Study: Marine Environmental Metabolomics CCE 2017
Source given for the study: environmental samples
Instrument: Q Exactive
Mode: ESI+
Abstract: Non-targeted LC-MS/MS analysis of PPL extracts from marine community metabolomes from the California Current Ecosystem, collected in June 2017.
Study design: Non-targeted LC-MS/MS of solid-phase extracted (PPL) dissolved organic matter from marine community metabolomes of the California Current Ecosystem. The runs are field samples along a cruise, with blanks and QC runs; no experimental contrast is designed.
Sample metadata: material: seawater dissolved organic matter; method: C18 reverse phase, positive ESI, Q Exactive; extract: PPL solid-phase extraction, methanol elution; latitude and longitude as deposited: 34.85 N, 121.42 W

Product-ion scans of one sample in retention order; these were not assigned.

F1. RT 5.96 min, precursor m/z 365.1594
[m=255.1381 i=406 | m=273.1484 i=402 | m=283.1329 i=301 | m=301.1430 i=702 | m=319.1537 i=409 | m=329.1379 i=404 | m=329.1749 i=335 | m=347.1492 i=622 | m=347.1866 i=312 | m=365.1583 i=999]

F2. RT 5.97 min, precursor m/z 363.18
[m=271.1349 i=290 | m=271.1677 i=297 | m=299.1272 i=315 | m=299.1637 i=570 | m=317.1385 i=353 | m=317.1747 i=373 | m=327.1592 i=434 | m=345.1330 i=388 | m=345.1705 i=710 | m=363.1810 i=999]

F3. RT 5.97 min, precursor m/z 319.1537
[m=171.1170 i=270 | m=213.1271 i=256 | m=227.1428 i=290 | m=255.1377 i=434 | m=259.1321 i=217 | m=273.1487 i=481 | m=283.1331 i=211 | m=301.1437 i=503 | m=301.1800 i=203 | m=319.1539 i=999]

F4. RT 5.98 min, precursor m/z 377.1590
[m=271.1331 i=78 | m=285.1477 i=104 | m=313.1423 i=154 | m=313.1789 i=92 | m=331.1531 i=126 | m=341.1377 i=106 | m=341.1745 i=84 | m=359.1483 i=213 | m=359.1861 i=96 | m=377.1570 i=999]

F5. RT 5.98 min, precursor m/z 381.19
[m=271.1332 i=633 | m=299.1272 i=566 | m=299.1638 i=665 | m=317.1381 i=999 | m=317.1748 i=681 | m=335.1487 i=666 | m=345.1330 i=571 | m=345.1707 i=738 | m=363.1434 i=796 | m=363.1816 i=652]

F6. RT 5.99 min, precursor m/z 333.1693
[m=171.1169 i=245 | m=227.1073 i=199 | m=241.1587 i=205 | m=269.1537 i=394 | m=287.1282 i=196 | m=287.1639 i=451 | m=297.1483 i=271 | m=315.1217 i=297 | m=315.1591 i=614 | m=333.1699 i=999]

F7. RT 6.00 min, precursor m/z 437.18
[m=119.0853 i=273 | m=313.1431 i=304 | m=327.1588 i=323 | m=355.1538 i=402 | m=373.1653 i=585 | m=391.1732 i=261 | m=401.1518 i=403 | m=401.1975 i=289 | m=419.1655 i=539 | m=437.1782 i=999]

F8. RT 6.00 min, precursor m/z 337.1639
[m=145.1011 i=326 | m=231.1379 i=459 | m=245.1535 i=481 | m=255.1378 i=416 | m=259.1333 i=317 | m=273.1482 i=865 | m=291.1588 i=445 | m=301.1428 i=575 | m=319.1541 i=999 | m=337.1640 i=827]

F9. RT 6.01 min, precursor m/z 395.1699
[m=243.1376 i=383 | m=285.1478 i=629 | m=303.1585 i=440 | m=313.1428 i=633 | m=313.1794 i=370 | m=331.1535 i=810 | m=349.1649 i=527 | m=359.1491 i=869 | m=377.1591 i=880 | m=395.1661 i=999]

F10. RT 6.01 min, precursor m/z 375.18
[m=119.0859 i=181 | m=283.1329 i=242 | m=283.1692 i=272 | m=311.1278 i=182 | m=311.1638 i=258 | m=329.1749 i=351 | m=339.1588 i=288 | m=357.1328 i=287 | m=357.1703 i=486 | m=375.1805 i=999]

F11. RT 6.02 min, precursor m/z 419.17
[m=267.1363 i=119 | m=281.1526 i=102 | m=355.1528 i=162 | m=355.1937 i=141 | m=373.1610 i=135 | m=383.1429 i=122 | m=383.1903 i=116 | m=401.1549 i=245 | m=401.2018 i=117 | m=419.1656 i=999]

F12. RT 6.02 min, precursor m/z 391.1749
[m=149.0234 i=999 | m=167.0338 i=99 | m=281.1529 i=82 | m=299.1635 i=91 | m=309.1479 i=89 | m=327.1588 i=134 | m=345.1702 i=127 | m=355.1542 i=102 | m=373.1644 i=171 | m=391.1743 i=398]

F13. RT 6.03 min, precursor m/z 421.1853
[m=311.1637 i=296 | m=329.1746 i=213 | m=339.1587 i=330 | m=343.1535 i=193 | m=357.1703 i=515 | m=367.1540 i=204 | m=375.1812 i=305 | m=385.1641 i=381 | m=403.1750 i=529 | m=421.1904 i=999]

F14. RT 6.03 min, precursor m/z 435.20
[m=107.0855 i=351 | m=297.1481 i=368 | m=325.1798 i=443 | m=343.1535 i=348 | m=353.1767 i=430 | m=371.1870 i=506 | m=399.1817 i=693 | m=417.1522 i=484 | m=417.1983 i=560 | m=435.2051 i=999]

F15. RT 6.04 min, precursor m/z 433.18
[m=133.1011 i=390 | m=135.0806 i=385 | m=323.1640 i=435 | m=341.1760 i=408 | m=351.1601 i=614 | m=369.1700 i=890 | m=387.1825 i=563 | m=397.1600 i=573 | m=415.1710 i=999 | m=415.2164 i=399]

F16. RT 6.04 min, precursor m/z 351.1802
[m=259.1332 i=578 | m=269.1535 i=704 | m=287.1280 i=615 | m=287.1638 i=999 | m=305.1381 i=841 | m=305.1747 i=577 | m=315.1588 i=696 | m=333.1324 i=699 | m=333.1696 i=905 | m=351.1806 i=918]

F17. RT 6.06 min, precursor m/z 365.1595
[m=273.1484 i=490 | m=283.1326 i=505 | m=301.1431 i=738 | m=301.1788 i=421 | m=319.1539 i=584 | m=329.1379 i=581 | m=329.1747 i=427 | m=347.1486 i=828 | m=347.1863 i=466 | m=365.1586 i=999]

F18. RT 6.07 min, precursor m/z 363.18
[m=257.1536 i=259 | m=271.1328 i=218 | m=281.1531 i=258 | m=299.1638 i=547 | m=317.1382 i=285 | m=317.1752 i=431 | m=327.1591 i=379 | m=345.1330 i=291 | m=345.1703 i=675 | m=363.1820 i=999]

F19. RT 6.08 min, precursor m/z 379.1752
[m=187.1116 i=269 | m=269.1534 i=398 | m=287.1637 i=286 | m=297.1483 i=462 | m=315.1587 i=877 | m=319.1535 i=268 | m=333.1699 i=378 | m=343.1542 i=608 | m=361.1652 i=742 | m=379.1748 i=999]

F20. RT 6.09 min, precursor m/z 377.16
[m=285.1483 i=207 | m=313.1427 i=325 | m=313.1793 i=162 | m=315.1589 i=219 | m=331.1538 i=234 | m=341.1383 i=147 | m=341.1757 i=159 | m=359.1483 i=425 | m=359.1868 i=197 | m=377.1578 i=999]

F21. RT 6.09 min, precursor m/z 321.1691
[m=119.0856 i=233 | m=145.1011 i=234 | m=159.1167 i=231 | m=171.1167 i=235 | m=229.1224 i=283 | m=257.1536 i=527 | m=275.1641 i=423 | m=285.1485 i=330 | m=303.1587 i=580 | m=321.1698 i=999]

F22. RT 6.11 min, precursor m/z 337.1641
[m=185.1324 i=326 | m=227.1432 i=345 | m=231.1380 i=421 | m=245.1541 i=555 | m=255.1383 i=466 | m=273.1485 i=786 | m=291.1588 i=493 | m=301.1430 i=546 | m=319.1540 i=944 | m=337.1644 i=999]

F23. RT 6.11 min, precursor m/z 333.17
[m=157.1012 i=114 | m=227.1431 i=132 | m=241.1584 i=141 | m=243.1377 i=151 | m=269.1538 i=360 | m=287.1639 i=441 | m=297.1484 i=165 | m=315.1227 i=136 | m=315.1581 i=999 | m=333.1701 i=513]

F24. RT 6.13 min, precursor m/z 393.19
[m=269.1530 i=453 | m=283.1687 i=506 | m=311.1639 i=618 | m=329.1379 i=800 | m=329.1751 i=848 | m=347.1474 i=548 | m=357.1707 i=737 | m=375.1427 i=747 | m=375.1815 i=934 | m=393.1916 i=999]

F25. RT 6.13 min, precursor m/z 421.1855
[m=311.1637 i=246 | m=329.1742 i=240 | m=339.1597 i=296 | m=343.1540 i=193 | m=357.1707 i=379 | m=375.1810 i=206 | m=385.1605 i=256 | m=385.2107 i=188 | m=403.1749 i=527 | m=421.1885 i=999]

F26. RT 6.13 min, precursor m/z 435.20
[m=145.1017 i=494 | m=157.1014 i=453 | m=171.1172 i=504 | m=325.1805 i=462 | m=353.1753 i=869 | m=371.1447 i=566 | m=371.1875 i=753 | m=399.1809 i=924 | m=417.1510 i=530 | m=417.1967 i=999]

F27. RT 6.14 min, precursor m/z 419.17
[m=135.0803 i=96 | m=157.1008 i=97 | m=355.1532 i=161 | m=355.1913 i=135 | m=365.1765 i=100 | m=373.1623 i=138 | m=383.1878 i=96 | m=401.1536 i=223 | m=401.1968 i=127 | m=419.1652 i=999]

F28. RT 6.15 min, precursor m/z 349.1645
[m=243.1378 i=285 | m=257.1537 i=350 | m=267.1381 i=213 | m=285.1483 i=550 | m=289.1437 i=202 | m=303.1586 i=560 | m=313.1431 i=356 | m=331.1541 i=644 | m=331.1912 i=238 | m=349.1641 i=999]

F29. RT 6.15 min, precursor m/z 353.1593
[m=229.1224 i=413 | m=243.1376 i=501 | m=261.1486 i=427 | m=271.1327 i=553 | m=289.1430 i=999 | m=307.1534 i=578 | m=317.1383 i=749 | m=317.1748 i=497 | m=335.1487 i=885 | m=353.1595 i=723]

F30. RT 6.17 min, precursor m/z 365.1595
[m=255.1383 i=385 | m=273.1484 i=503 | m=283.1329 i=415 | m=301.1431 i=770 | m=301.1796 i=426 | m=319.1542 i=663 | m=329.1382 i=408 | m=347.1490 i=819 | m=347.1866 i=429 | m=365.1588 i=999]

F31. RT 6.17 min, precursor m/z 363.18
[m=171.1168 i=252 | m=257.1536 i=308 | m=271.1691 i=309 | m=281.1534 i=301 | m=299.1636 i=557 | m=317.1749 i=446 | m=327.1592 i=410 | m=345.1326 i=269 | m=345.1705 i=678 | m=363.1804 i=999]

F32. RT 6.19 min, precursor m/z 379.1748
[m=255.1382 i=338 | m=269.1537 i=402 | m=273.1485 i=291 | m=287.1637 i=298 | m=297.1482 i=471 | m=315.1587 i=759 | m=333.1698 i=402 | m=343.1546 i=552 | m=361.1647 i=960 | m=379.1743 i=999]

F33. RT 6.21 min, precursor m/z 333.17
[m=171.1167 i=208 | m=227.1436 i=228 | m=241.1593 i=233 | m=269.1536 i=402 | m=287.1641 i=494 | m=297.1486 i=269 | m=301.8997 i=262 | m=315.1221 i=248 | m=315.1588 i=614 | m=333.1700 i=999]

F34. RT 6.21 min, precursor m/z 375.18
[m=269.1550 i=202 | m=283.1696 i=166 | m=293.1542 i=137 | m=311.1639 i=293 | m=329.1379 i=174 | m=329.1750 i=281 | m=339.1601 i=168 | m=357.1310 i=236 | m=357.1704 i=349 | m=375.1806 i=999]

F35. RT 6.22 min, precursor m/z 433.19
[m=171.1167 i=119 | m=323.1638 i=138 | m=351.1960 i=115 | m=369.1687 i=195 | m=369.2079 i=119 | m=397.1646 i=113 | m=397.2037 i=112 | m=415.1685 i=229 | m=415.2148 i=157 | m=433.1889 i=999]

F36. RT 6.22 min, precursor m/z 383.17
[m=107.0858 i=446 | m=255.1378 i=478 | m=273.1490 i=675 | m=283.1323 i=417 | m=301.1431 i=839 | m=319.1539 i=999 | m=337.1678 i=468 | m=347.1498 i=640 | m=347.1863 i=421 | m=365.1598 i=967]

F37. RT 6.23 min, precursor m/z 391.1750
[m=149.0235 i=999 | m=167.0339 i=109 | m=257.1276 i=76 | m=281.1536 i=88 | m=309.1480 i=85 | m=327.1592 i=163 | m=345.1708 i=116 | m=355.1539 i=77 | m=373.1668 i=185 | m=391.1755 i=518]

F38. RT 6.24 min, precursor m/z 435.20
[m=121.1013 i=413 | m=157.1015 i=413 | m=173.0964 i=442 | m=269.1534 i=415 | m=325.1793 i=496 | m=353.1758 i=701 | m=371.1859 i=999 | m=389.2009 i=501 | m=399.1805 i=795 | m=417.1936 i=852]

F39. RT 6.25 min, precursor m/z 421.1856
[m=269.1537 i=175 | m=311.1641 i=217 | m=329.1751 i=179 | m=339.1601 i=309 | m=357.1705 i=401 | m=375.1810 i=277 | m=385.1605 i=232 | m=385.2106 i=174 | m=403.1738 i=441 | m=421.1872 i=999]

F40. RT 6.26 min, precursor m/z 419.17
[m=309.1459 i=123 | m=327.1568 i=119 | m=337.1793 i=123 | m=355.1574 i=179 | m=355.1886 i=163 | m=373.1617 i=172 | m=383.1897 i=133 | m=401.1499 i=218 | m=401.2038 i=196 | m=419.1653 i=999]

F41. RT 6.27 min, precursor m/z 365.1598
[m=273.1487 i=334 | m=283.1697 i=366 | m=301.1434 i=653 | m=301.1801 i=393 | m=319.1544 i=502 | m=329.1384 i=369 | m=329.1756 i=383 | m=347.1495 i=657 | m=347.1863 i=363 | m=365.1590 i=999]

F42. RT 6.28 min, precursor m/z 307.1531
[m=145.1016 i=147 | m=159.1172 i=145 | m=173.1328 i=158 | m=201.1278 i=195 | m=215.1433 i=161 | m=243.1379 i=295 | m=261.1489 i=229 | m=289.1435 i=310 | m=289.1799 i=208 | m=307.1524 i=999]

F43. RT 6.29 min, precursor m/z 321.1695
[m=157.1015 i=262 | m=159.1170 i=327 | m=229.1579 i=289 | m=243.1380 i=343 | m=257.1539 i=715 | m=275.1640 i=554 | m=285.1485 i=448 | m=303.1227 i=300 | m=303.1589 i=870 | m=321.1700 i=999]

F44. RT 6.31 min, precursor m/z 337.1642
[m=171.1172 i=247 | m=185.1326 i=227 | m=231.1382 i=280 | m=245.1540 i=357 | m=255.1388 i=308 | m=273.1487 i=715 | m=291.1589 i=494 | m=301.1434 i=484 | m=319.1543 i=747 | m=337.1637 i=999]

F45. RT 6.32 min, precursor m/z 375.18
[m=157.1014 i=180 | m=251.1435 i=133 | m=269.1541 i=168 | m=283.1692 i=187 | m=311.1642 i=290 | m=329.1750 i=322 | m=339.1600 i=188 | m=357.1323 i=193 | m=357.1708 i=382 | m=375.1805 i=999]

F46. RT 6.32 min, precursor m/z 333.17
[m=157.1015 i=213 | m=171.1169 i=221 | m=227.1431 i=241 | m=241.1589 i=204 | m=269.1536 i=378 | m=287.1639 i=435 | m=297.1485 i=247 | m=315.1201 i=348 | m=315.1589 i=497 | m=333.1695 i=999]

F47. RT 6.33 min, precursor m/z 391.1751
[m=149.0235 i=999 | m=167.0340 i=100 | m=256.1694 i=140 | m=299.1637 i=80 | m=309.1482 i=69 | m=327.1592 i=109 | m=345.1703 i=90 | m=355.1544 i=99 | m=373.1653 i=153 | m=391.1745 i=473]

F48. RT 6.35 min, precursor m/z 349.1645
[m=171.1169 i=255 | m=239.1430 i=264 | m=243.1379 i=324 | m=257.1534 i=359 | m=285.1483 i=631 | m=303.1587 i=580 | m=313.1429 i=347 | m=331.1541 i=774 | m=331.1905 i=238 | m=349.1642 i=999]

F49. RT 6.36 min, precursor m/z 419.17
[m=107.0855 i=95 | m=187.1119 i=97 | m=337.1807 i=110 | m=355.1588 i=103 | m=355.1917 i=115 | m=373.1629 i=165 | m=383.1487 i=90 | m=401.1516 i=212 | m=401.2046 i=156 | m=419.1684 i=999]

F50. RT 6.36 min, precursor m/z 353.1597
[m=229.1227 i=452 | m=243.1383 i=636 | m=271.1330 i=599 | m=289.1430 i=999 | m=289.1795 i=510 | m=307.1537 i=756 | m=317.1382 i=654 | m=335.1490 i=970 | m=335.1855 i=487 | m=353.1609 i=798]

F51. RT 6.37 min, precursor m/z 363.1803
[m=257.1533 i=206 | m=271.1691 i=232 | m=281.1533 i=207 | m=299.1638 i=361 | m=303.1590 i=147 | m=317.1750 i=293 | m=327.1596 i=286 | m=345.1329 i=167 | m=345.1706 i=461 | m=363.1837 i=999]

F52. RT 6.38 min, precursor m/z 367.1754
[m=215.1076 i=346 | m=243.1378 i=449 | m=257.1535 i=573 | m=285.1486 i=593 | m=289.1431 i=340 | m=303.1587 i=999 | m=321.1702 i=474 | m=331.1534 i=805 | m=349.1652 i=954 | m=367.1771 i=614]

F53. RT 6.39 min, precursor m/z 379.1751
[m=251.1426 i=244 | m=269.1534 i=487 | m=287.1641 i=332 | m=297.1485 i=523 | m=301.1427 i=235 | m=315.1583 i=660 | m=333.1694 i=408 | m=343.1541 i=396 | m=361.1649 i=779 | m=379.1739 i=999]

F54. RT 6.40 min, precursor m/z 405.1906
[m=295.1692 i=199 | m=313.1794 i=189 | m=323.1643 i=265 | m=341.1755 i=343 | m=359.1488 i=171 | m=359.1867 i=202 | m=369.1704 i=262 | m=387.1328 i=204 | m=387.1812 i=481 | m=405.1911 i=999]

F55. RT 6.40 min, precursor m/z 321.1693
[m=119.0856 i=240 | m=159.1173 i=254 | m=171.1170 i=249 | m=215.1434 i=231 | m=257.1535 i=536 | m=261.1485 i=675 | m=275.1641 i=420 | m=285.1487 i=397 | m=303.1588 i=599 | m=321.1694 i=999]

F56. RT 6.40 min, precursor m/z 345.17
[m=119.0857 i=84 | m=183.1173 i=84 | m=225.1280 i=81 | m=239.1429 i=102 | m=253.1581 i=99 | m=281.1531 i=161 | m=299.1636 i=265 | m=327.1587 i=305 | m=327.1966 i=128 | m=345.1696 i=999]

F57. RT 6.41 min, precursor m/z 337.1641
[m=185.1326 i=370 | m=227.1438 i=343 | m=231.1378 i=341 | m=245.1534 i=538 | m=255.1383 i=393 | m=273.1485 i=999 | m=291.1587 i=685 | m=301.1431 i=628 | m=319.1543 i=979 | m=337.1641 i=922]

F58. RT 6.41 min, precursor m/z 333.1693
[m=171.1165 i=161 | m=213.1275 i=150 | m=241.1593 i=169 | m=269.1537 i=320 | m=287.1280 i=152 | m=287.1642 i=370 | m=297.1478 i=193 | m=315.1220 i=150 | m=315.1588 i=513 | m=333.1693 i=999]

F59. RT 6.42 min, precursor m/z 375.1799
[m=157.1009 i=124 | m=269.1541 i=131 | m=283.1688 i=162 | m=293.1538 i=109 | m=311.1637 i=254 | m=329.1750 i=265 | m=339.1598 i=181 | m=357.1325 i=112 | m=357.1697 i=349 | m=375.1797 i=999]

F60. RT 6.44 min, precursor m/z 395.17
[m=285.1483 i=598 | m=303.1590 i=469 | m=313.1431 i=739 | m=313.1797 i=467 | m=331.1542 i=999 | m=349.1649 i=580 | m=359.1479 i=672 | m=359.1843 i=599 | m=377.1560 i=931 | m=395.1646 i=702]

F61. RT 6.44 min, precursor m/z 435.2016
[m=123.0806 i=456 | m=145.1013 i=397 | m=311.1638 i=471 | m=325.1800 i=501 | m=329.1751 i=398 | m=353.1751 i=884 | m=371.1480 i=463 | m=371.1883 i=814 | m=399.1810 i=881 | m=417.1942 i=999]

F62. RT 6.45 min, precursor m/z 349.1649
[m=171.1168 i=250 | m=243.1378 i=307 | m=257.1540 i=406 | m=285.1485 i=633 | m=299.1023 i=359 | m=303.1585 i=592 | m=313.1427 i=353 | m=331.1541 i=703 | m=331.1911 i=292 | m=349.1639 i=999]

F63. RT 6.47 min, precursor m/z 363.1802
[m=257.1537 i=250 | m=271.1692 i=391 | m=281.1536 i=248 | m=299.1638 i=528 | m=317.1383 i=242 | m=317.1751 i=429 | m=327.1592 i=410 | m=345.1327 i=218 | m=345.1706 i=600 | m=363.1807 i=999]

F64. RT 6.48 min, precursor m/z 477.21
[m=109.1014 i=228 | m=121.1015 i=239 | m=135.0809 i=219 | m=145.1013 i=212 | m=367.1911 i=232 | m=413.1968 i=242 | m=441.2267 i=269 | m=447.3495 i=311 | m=459.1991 i=281 | m=477.2118 i=999]

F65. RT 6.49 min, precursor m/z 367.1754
[m=133.1012 i=378 | m=243.1389 i=395 | m=257.1540 i=635 | m=275.1642 i=368 | m=285.1483 i=473 | m=303.1588 i=957 | m=321.1692 i=742 | m=331.1538 i=647 | m=349.1652 i=884 | m=367.1757 i=999]

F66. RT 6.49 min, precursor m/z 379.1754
[m=269.1540 i=372 | m=287.1636 i=316 | m=297.1485 i=316 | m=301.1428 i=244 | m=315.1588 i=659 | m=319.1533 i=259 | m=333.1698 i=434 | m=343.1544 i=545 | m=361.1648 i=789 | m=379.1737 i=999]

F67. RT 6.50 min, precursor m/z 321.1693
[m=157.1012 i=268 | m=173.1328 i=243 | m=215.1431 i=248 | m=243.1375 i=280 | m=257.1537 i=495 | m=275.1642 i=459 | m=285.1484 i=458 | m=303.1228 i=279 | m=303.1589 i=745 | m=321.1697 i=999]

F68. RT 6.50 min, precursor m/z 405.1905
[m=267.1380 i=157 | m=281.1538 i=159 | m=295.1689 i=211 | m=313.1793 i=192 | m=323.1639 i=224 | m=341.1754 i=362 | m=359.1862 i=194 | m=369.1706 i=298 | m=387.1809 i=486 | m=405.1913 i=999]

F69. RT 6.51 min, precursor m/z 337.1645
[m=145.1017 i=300 | m=159.1173 i=347 | m=231.1382 i=413 | m=245.1538 i=510 | m=255.1383 i=379 | m=273.1487 i=750 | m=291.1592 i=616 | m=301.1433 i=535 | m=319.1543 i=999 | m=337.1648 i=872]

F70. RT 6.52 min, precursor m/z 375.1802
[m=255.1382 i=102 | m=269.1538 i=127 | m=283.1688 i=122 | m=311.1637 i=237 | m=315.1593 i=117 | m=329.1749 i=178 | m=339.1598 i=174 | m=357.1311 i=106 | m=357.1704 i=314 | m=375.1797 i=999]

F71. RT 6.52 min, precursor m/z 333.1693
[m=159.1168 i=197 | m=171.1170 i=187 | m=227.1434 i=192 | m=241.1590 i=190 | m=269.1537 i=360 | m=287.1642 i=511 | m=297.1483 i=226 | m=315.1587 i=586 | m=315.1975 i=226 | m=333.1692 i=999]

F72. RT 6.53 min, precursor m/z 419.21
[m=309.1483 i=422 | m=337.1805 i=399 | m=355.1548 i=388 | m=355.1921 i=489 | m=373.1639 i=390 | m=383.1477 i=368 | m=383.1880 i=537 | m=401.1520 i=875 | m=401.2049 i=494 | m=419.2111 i=999]

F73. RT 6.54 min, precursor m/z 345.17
[m=157.1017 i=89 | m=171.1172 i=110 | m=253.1586 i=90 | m=271.1689 i=98 | m=281.1536 i=170 | m=299.1281 i=77 | m=299.1642 i=251 | m=327.1239 i=99 | m=327.1592 i=356 | m=345.1694 i=999]

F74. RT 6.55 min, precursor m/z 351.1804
[m=245.1535 i=395 | m=259.1327 i=395 | m=269.1537 i=505 | m=287.1639 i=752 | m=305.1384 i=424 | m=305.1749 i=499 | m=315.1589 i=705 | m=333.1328 i=450 | m=333.1699 i=999 | m=351.1801 i=778]

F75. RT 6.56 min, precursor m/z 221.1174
[m=83.0493 i=134 | m=85.0285 i=355 | m=137.0596 i=51 | m=137.0962 i=234 | m=161.0963 i=999 | m=163.0755 i=159 | m=165.0548 i=578 | m=175.1118 i=68 | m=203.1067 i=546 | m=221.1170 i=216]

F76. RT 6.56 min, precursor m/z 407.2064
[m=269.1538 i=413 | m=283.1695 i=427 | m=297.1489 i=503 | m=325.1805 i=510 | m=343.1538 i=640 | m=343.1920 i=481 | m=371.1866 i=664 | m=389.1529 i=800 | m=389.2032 i=618 | m=407.2081 i=999]

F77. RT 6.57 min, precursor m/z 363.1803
[m=81.0701 i=196 | m=253.1589 i=181 | m=271.1696 i=275 | m=281.1536 i=237 | m=299.1638 i=592 | m=317.1382 i=204 | m=317.1751 i=370 | m=327.1593 i=310 | m=345.1703 i=577 | m=363.1788 i=999]

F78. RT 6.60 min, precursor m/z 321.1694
[m=133.1013 i=226 | m=143.0857 i=765 | m=161.0962 i=999 | m=171.1170 i=207 | m=243.1382 i=214 | m=257.1537 i=379 | m=275.1641 i=380 | m=285.1483 i=289 | m=303.1589 i=663 | m=321.1696 i=876]

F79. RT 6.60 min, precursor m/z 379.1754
[m=81.0702 i=234 | m=171.1166 i=214 | m=269.1539 i=282 | m=287.1643 i=219 | m=297.1485 i=302 | m=315.1587 i=433 | m=333.1701 i=378 | m=343.1545 i=375 | m=361.1646 i=530 | m=379.1741 i=999]

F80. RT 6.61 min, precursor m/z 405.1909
[m=295.1681 i=183 | m=313.1796 i=183 | m=323.1640 i=192 | m=341.1753 i=407 | m=345.1702 i=169 | m=359.1873 i=229 | m=369.1699 i=236 | m=387.1414 i=175 | m=387.1818 i=410 | m=405.1902 i=999]

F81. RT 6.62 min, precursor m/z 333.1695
[m=121.0649 i=159 | m=157.1013 i=168 | m=171.1167 i=197 | m=185.1322 i=159 | m=241.1584 i=165 | m=269.1535 i=313 | m=287.1639 i=389 | m=297.1481 i=193 | m=315.1588 i=530 | m=333.1689 i=999]

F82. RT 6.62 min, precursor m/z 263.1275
[m=84.0809 i=101 | m=109.0285 i=999 | m=157.1012 i=98 | m=159.1171 i=107 | m=203.1064 i=98 | m=203.1426 i=118 | m=217.1224 i=174 | m=245.1151 i=169 | m=245.1534 i=123 | m=263.1276 i=834]

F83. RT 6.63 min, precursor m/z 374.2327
[m=195.1015 i=27 | m=207.1369 i=13 | m=223.1326 i=22 | m=282.2209 i=38 | m=300.2316 i=166 | m=311.1846 i=23 | m=328.2273 i=177 | m=346.2376 i=80 | m=356.1893 i=27 | m=374.2332 i=999]

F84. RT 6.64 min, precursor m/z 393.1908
[m=157.1009 i=190 | m=269.1539 i=236 | m=283.1691 i=225 | m=311.1637 i=315 | m=329.1747 i=464 | m=347.1863 i=280 | m=357.1705 i=418 | m=375.1414 i=196 | m=375.1810 i=709 | m=393.1902 i=999]

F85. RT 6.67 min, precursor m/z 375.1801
[m=269.1528 i=142 | m=283.1691 i=158 | m=311.1637 i=301 | m=329.1377 i=115 | m=329.1749 i=249 | m=339.1593 i=134 | m=357.1326 i=115 | m=357.1701 i=346 | m=357.2067 i=134 | m=375.1798 i=999]

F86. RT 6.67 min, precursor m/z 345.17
[m=171.1170 i=106 | m=213.1273 i=129 | m=239.1437 i=111 | m=281.1539 i=192 | m=281.1900 i=676 | m=299.1641 i=229 | m=309.1849 i=107 | m=327.1595 i=339 | m=327.1961 i=149 | m=345.1692 i=999]

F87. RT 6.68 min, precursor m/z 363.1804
[m=171.1166 i=244 | m=257.1538 i=355 | m=271.1693 i=308 | m=281.1533 i=279 | m=299.1637 i=504 | m=303.1585 i=376 | m=317.1750 i=443 | m=327.1592 i=401 | m=345.1702 i=711 | m=363.1800 i=999]

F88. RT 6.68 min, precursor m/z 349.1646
[m=243.1380 i=370 | m=257.1537 i=419 | m=285.1488 i=704 | m=285.1848 i=360 | m=303.1590 i=577 | m=313.1432 i=425 | m=313.1796 i=400 | m=331.1541 i=736 | m=331.1906 i=535 | m=349.1639 i=999]

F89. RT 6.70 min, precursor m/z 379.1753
[m=215.1429 i=265 | m=269.1537 i=397 | m=287.1639 i=320 | m=297.1485 i=416 | m=315.1588 i=662 | m=319.1545 i=296 | m=333.1692 i=476 | m=343.1542 i=532 | m=361.1650 i=693 | m=379.1738 i=999]

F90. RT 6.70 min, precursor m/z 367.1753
[m=243.1384 i=322 | m=257.1540 i=432 | m=261.1487 i=286 | m=285.1488 i=564 | m=303.1589 i=770 | m=321.1696 i=560 | m=331.1542 i=585 | m=331.1904 i=311 | m=349.1649 i=751 | m=367.1755 i=999]

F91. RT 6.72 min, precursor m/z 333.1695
[m=119.0856 i=164 | m=171.1164 i=164 | m=241.1587 i=197 | m=269.1180 i=180 | m=269.1538 i=321 | m=287.1643 i=484 | m=297.1484 i=203 | m=315.1213 i=176 | m=315.1589 i=559 | m=333.1695 i=999]

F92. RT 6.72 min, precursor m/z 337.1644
[m=161.1324 i=367 | m=227.1432 i=367 | m=231.1383 i=488 | m=245.1535 i=532 | m=255.1384 i=383 | m=273.1488 i=808 | m=291.1592 i=601 | m=301.1433 i=522 | m=319.1542 i=999 | m=337.1637 i=877]

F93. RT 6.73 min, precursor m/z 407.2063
[m=297.1855 i=535 | m=325.1431 i=509 | m=325.1805 i=567 | m=343.1538 i=702 | m=343.1914 i=894 | m=361.2005 i=518 | m=371.1874 i=810 | m=389.1523 i=902 | m=389.2008 i=877 | m=407.2086 i=999]

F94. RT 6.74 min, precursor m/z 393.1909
[m=119.0855 i=308 | m=133.1012 i=271 | m=283.1693 i=435 | m=301.1789 i=271 | m=311.1637 i=515 | m=329.1741 i=728 | m=333.1700 i=286 | m=357.1708 i=472 | m=375.1795 i=625 | m=393.1903 i=999]

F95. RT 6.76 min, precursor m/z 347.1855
[m=159.1171 i=197 | m=171.1170 i=187 | m=255.1746 i=233 | m=283.1693 i=562 | m=301.1432 i=193 | m=301.1796 i=424 | m=311.1631 i=464 | m=329.1380 i=199 | m=329.1748 i=664 | m=347.1858 i=999]

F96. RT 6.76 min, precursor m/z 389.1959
[m=283.1694 i=138 | m=307.1687 i=117 | m=311.1639 i=113 | m=325.1805 i=227 | m=329.1751 i=151 | m=343.1915 i=168 | m=353.1751 i=232 | m=371.1467 i=155 | m=371.1861 i=343 | m=389.1969 i=999]

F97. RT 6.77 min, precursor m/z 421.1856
[m=145.1017 i=187 | m=311.1643 i=197 | m=339.1602 i=201 | m=357.1704 i=355 | m=375.1807 i=241 | m=385.1608 i=211 | m=385.2063 i=197 | m=403.1703 i=373 | m=403.2144 i=183 | m=421.1830 i=999]

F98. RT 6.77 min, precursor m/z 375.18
[m=107.0856 i=96 | m=269.1538 i=109 | m=283.1692 i=150 | m=311.1638 i=240 | m=315.1594 i=96 | m=329.1746 i=260 | m=339.1594 i=122 | m=357.1699 i=442 | m=357.2075 i=123 | m=375.1792 i=999]

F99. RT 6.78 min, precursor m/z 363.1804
[m=211.1485 i=183 | m=257.1541 i=203 | m=271.1695 i=255 | m=281.1537 i=232 | m=285.1486 i=206 | m=299.1639 i=423 | m=317.1747 i=398 | m=327.1595 i=314 | m=345.1696 i=755 | m=363.1803 i=999]

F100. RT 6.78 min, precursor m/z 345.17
[m=171.1172 i=65 | m=239.1433 i=70 | m=253.1588 i=63 | m=281.1535 i=128 | m=285.1488 i=111 | m=299.1644 i=194 | m=309.1481 i=96 | m=327.1592 i=363 | m=327.1964 i=78 | m=345.1690 i=999]
